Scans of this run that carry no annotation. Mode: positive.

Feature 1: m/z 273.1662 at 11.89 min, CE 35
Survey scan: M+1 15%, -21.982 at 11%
++, 8 to 33% | 62.0443; 64.0513; 93.9485; 166.0456; 183.9805; 248.1925
+++, over 33% | 91.8615; 273.1666

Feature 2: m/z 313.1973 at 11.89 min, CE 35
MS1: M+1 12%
++, 8 to 33% | 50.0189; 101.0496; 136.8306; 199.8336; 205.0050; 214.0299; 247.8958; 289.7247
+++, over 33% | 313.1983

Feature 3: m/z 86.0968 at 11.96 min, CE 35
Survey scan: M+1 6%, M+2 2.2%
++, 8 to 33% | 50.8233; 51.2221; 51.3484; 59.3563; 70.5848; 71.6802; 75.4864; 77.0435
+++, over 33% | 71.0735; 86.0967

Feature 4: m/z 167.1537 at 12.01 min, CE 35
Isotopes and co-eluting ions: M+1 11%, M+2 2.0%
+, up to 8% | 75.0766; 91.8630; 139.1224; 142.9654; 155.1428; 158.8081
+++, over 33% | 167.1536

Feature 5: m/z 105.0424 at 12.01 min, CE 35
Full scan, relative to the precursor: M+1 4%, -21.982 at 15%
+++, over 33% | 54.9842; 62.0537; 77.9326; 80.1131

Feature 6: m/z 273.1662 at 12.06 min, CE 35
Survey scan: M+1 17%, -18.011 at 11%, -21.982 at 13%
++, 8 to 33% | 52.9865; 61.9637; 61.9737; 156.0616; 196.1491; 196.2111
+++, over 33% | 91.8633; 273.1664

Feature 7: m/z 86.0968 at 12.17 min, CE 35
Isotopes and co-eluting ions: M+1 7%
++, 8 to 33% | 54.9720; 77.0373
+++, over 33% | 71.0735; 86.0967

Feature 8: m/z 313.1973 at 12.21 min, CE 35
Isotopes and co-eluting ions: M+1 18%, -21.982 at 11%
+++, over 33% | 54.9257; 55.0089; 70.9277; 72.9669; 73.9530; 80.1058; 91.8628; 93.9393; 93.9796; 94.0443; 158.1752; 313.1973

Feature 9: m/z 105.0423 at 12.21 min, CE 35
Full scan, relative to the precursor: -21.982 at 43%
+++, over 33% | 61.9272; 65.0080; 69.0156; 83.1165; 86.9717; 94.0245

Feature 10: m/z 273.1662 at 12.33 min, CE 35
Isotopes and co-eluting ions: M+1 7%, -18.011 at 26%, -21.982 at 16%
+++, over 33% | 51.0453; 91.8618; 123.9840; 131.0073; 159.0000; 196.0773; 248.0505; 248.2767; 254.2893

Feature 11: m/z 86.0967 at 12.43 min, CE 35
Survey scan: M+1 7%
+, up to 8% | 55.3071; 66.1478; 70.7576; 72.8086
+++, over 33% | 71.0735; 86.0967

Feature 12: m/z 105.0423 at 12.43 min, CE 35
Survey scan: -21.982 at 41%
+++, over 33% | 70.6841; 87.7124; 100.1815; 100.9516

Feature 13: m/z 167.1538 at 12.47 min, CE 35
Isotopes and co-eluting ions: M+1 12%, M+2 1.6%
++, 8 to 33% | 54.9588; 61.9562; 91.8630; 94.0143; 159.0732
+++, over 33% | 167.1537

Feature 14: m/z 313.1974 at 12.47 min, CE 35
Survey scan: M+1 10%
+++, over 33% | 93.8734; 109.9464; 110.9229; 129.9260; 184.0959; 202.7867; 204.8050; 228.2811; 248.0278; 265.2453

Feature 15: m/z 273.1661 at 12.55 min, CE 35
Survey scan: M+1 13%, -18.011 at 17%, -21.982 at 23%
+, up to 8% | 54.0426; 62.0747; 110.0209; 110.1242; 176.8323; 248.2905
++, 8 to 33% | 81.0853; 91.8635
+++, over 33% | 273.1663

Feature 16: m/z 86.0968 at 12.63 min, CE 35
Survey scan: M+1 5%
+, up to 8% | 54.9851; 56.0502
+++, over 33% | 71.0735; 86.0967

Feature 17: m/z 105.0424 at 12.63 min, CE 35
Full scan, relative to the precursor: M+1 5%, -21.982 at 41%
++, 8 to 33% | 52.0628; 81.0990; 91.9948; 94.0491; 94.0621; 94.1146
+++, over 33% | 60.0813; 61.0847; 64.0162

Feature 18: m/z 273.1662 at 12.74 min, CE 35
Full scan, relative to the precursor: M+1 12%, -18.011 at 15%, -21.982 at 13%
+, up to 8% | 50.0012; 60.9620; 62.0883; 91.8623; 105.1445; 130.9897; 158.8167; 237.9191; 247.8052
+++, over 33% | 273.1662

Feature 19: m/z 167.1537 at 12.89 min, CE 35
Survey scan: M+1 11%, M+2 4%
+, up to 8% | 68.0727; 68.0745; 129.8824; 163.9679
++, 8 to 33% | 91.8629
+++, over 33% | 167.1538

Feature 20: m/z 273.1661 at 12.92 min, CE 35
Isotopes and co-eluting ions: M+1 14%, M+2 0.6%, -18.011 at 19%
++, 8 to 33% | 51.9748; 61.9071; 74.9620; 77.9320; 79.9728; 94.0552
+++, over 33% | 91.8636; 110.0594; 118.8766; 164.1359; 184.8866; 187.1652; 248.2108; 255.0338; 273.1665

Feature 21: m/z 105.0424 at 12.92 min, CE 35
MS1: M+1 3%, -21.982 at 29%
+++, over 33% | 60.0812; 69.0057; 93.9433

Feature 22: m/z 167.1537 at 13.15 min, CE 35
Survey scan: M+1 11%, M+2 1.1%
+, up to 8% | 53.9630; 62.0168; 64.0642; 91.8625; 93.8556; 121.9065; 134.0774; 139.1222
+++, over 33% | 167.1538

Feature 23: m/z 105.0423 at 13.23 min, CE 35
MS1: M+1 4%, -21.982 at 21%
+++, over 33% | 53.1237; 54.4026; 61.3876; 61.8134; 62.1519; 62.5286; 65.6507; 87.7106; 87.7154; 99.9991

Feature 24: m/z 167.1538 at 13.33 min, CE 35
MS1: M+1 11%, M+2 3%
+, up to 8% | 75.9391; 82.8878; 91.8618; 104.9368; 158.8168
+++, over 33% | 167.1538

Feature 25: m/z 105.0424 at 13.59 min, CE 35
+++, over 33% | 60.0814; 61.0847; 90.9888

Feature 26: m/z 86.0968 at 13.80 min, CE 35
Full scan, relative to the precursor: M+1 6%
+, up to 8% | 51.9048; 56.0501; 71.9673
+++, over 33% | 71.0735; 86.0968

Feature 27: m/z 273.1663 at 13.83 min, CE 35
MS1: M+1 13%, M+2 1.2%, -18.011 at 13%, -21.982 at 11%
+, up to 8% | 68.9211; 70.0386; 81.0148; 81.0682; 94.0240; 110.0839; 163.8289; 190.8678; 193.9660; 228.1878; 248.1136; 248.2549; 248.2690
+++, over 33% | 273.1662

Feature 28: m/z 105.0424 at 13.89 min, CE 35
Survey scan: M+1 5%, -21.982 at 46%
+++, over 33% | 50.4929; 59.5167; 62.2779; 87.7108; 87.7133; 91.8627

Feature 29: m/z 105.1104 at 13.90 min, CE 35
+, up to 8% | 53.9716; 94.1132
++, 8 to 33% | 94.1159
+++, over 33% | 105.1104

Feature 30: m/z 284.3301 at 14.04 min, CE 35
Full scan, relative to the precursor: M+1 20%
+, up to 8% | 60.0814
+++, over 33% | 284.3301

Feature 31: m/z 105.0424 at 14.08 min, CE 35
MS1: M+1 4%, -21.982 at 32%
++, 8 to 33% | 59.0691; 61.0784; 64.0163
+++, over 33% | 60.0814; 61.0847

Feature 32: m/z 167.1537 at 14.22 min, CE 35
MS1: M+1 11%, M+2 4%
+, up to 8% | 110.0494; 120.0339; 126.1276; 130.9981; 139.1226; 140.8918; 142.9126; 158.9373; 158.9448
+++, over 33% | 167.1537

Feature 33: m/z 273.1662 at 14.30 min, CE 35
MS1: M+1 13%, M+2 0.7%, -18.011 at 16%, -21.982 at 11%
+, up to 8% | 54.9568; 61.9325; 68.8934; 109.9563; 144.9183; 248.2652
++, 8 to 33% | 255.7380
+++, over 33% | 273.1662

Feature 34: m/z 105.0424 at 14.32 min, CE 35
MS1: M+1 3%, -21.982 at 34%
++, 8 to 33% | 54.8556; 59.4475; 66.2653; 70.5841; 70.6142; 74.5533; 78.2881; 79.3088; 87.7190
+++, over 33% | 60.0813; 61.0847; 87.7083

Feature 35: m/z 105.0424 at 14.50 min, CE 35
+++, over 33% | 57.0335; 60.0814; 61.0848; 61.9094; 91.8626

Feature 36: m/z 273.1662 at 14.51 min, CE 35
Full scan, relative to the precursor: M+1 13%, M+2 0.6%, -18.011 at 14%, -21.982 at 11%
+, up to 8% | 94.0745; 108.9258; 110.0494; 110.0832; 130.9849; 190.0231; 195.8189; 207.7863; 212.8178; 248.1192; 249.2503; 258.0008
+++, over 33% | 273.1660

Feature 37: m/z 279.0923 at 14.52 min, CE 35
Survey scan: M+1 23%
+, up to 8% | 134.0529; 140.1692; 166.8650; 169.1614; 195.9968; 212.0551; 219.0565; 271.1957
+++, over 33% | 279.0931

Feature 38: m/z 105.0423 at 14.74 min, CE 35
+++, over 33% | 60.0813; 61.0847; 62.0627; 71.0129; 96.9987; 101.9076

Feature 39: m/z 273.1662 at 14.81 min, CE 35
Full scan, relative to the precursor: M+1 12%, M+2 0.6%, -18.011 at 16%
+, up to 8% | 54.9271
++, 8 to 33% | 66.0869; 91.8610; 91.8635; 103.0439; 193.0469; 196.2064; 196.2327
+++, over 33% | 273.1663

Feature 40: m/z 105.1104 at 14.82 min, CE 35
+, up to 8% | 60.0814; 61.0848; 62.0702; 77.9216; 77.9240; 81.1019
+++, over 33% | 105.1104

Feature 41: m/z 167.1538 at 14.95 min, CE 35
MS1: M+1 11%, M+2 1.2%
+, up to 8% | 50.9800; 64.9937; 91.8616; 139.1225; 143.9766
+++, over 33% | 167.1537

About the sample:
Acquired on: Thermo Q Exactive Orbitrap
Study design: Metabolite changes in the tectum of Xenopus laevis frogs were profiled after optic nerve crush injury, compared with sham surgery and uninjured controls. Tecta were collected 12 and 27 days after injury, with 3 tecta pooled per sample.
Run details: run type: pooled QC; method: HILIC, positive ion mode; sample source: Tectum; material: Eye tissue
Project: Metabolomic analysis of Axon Regeneration in Xenopus laevis Tectum
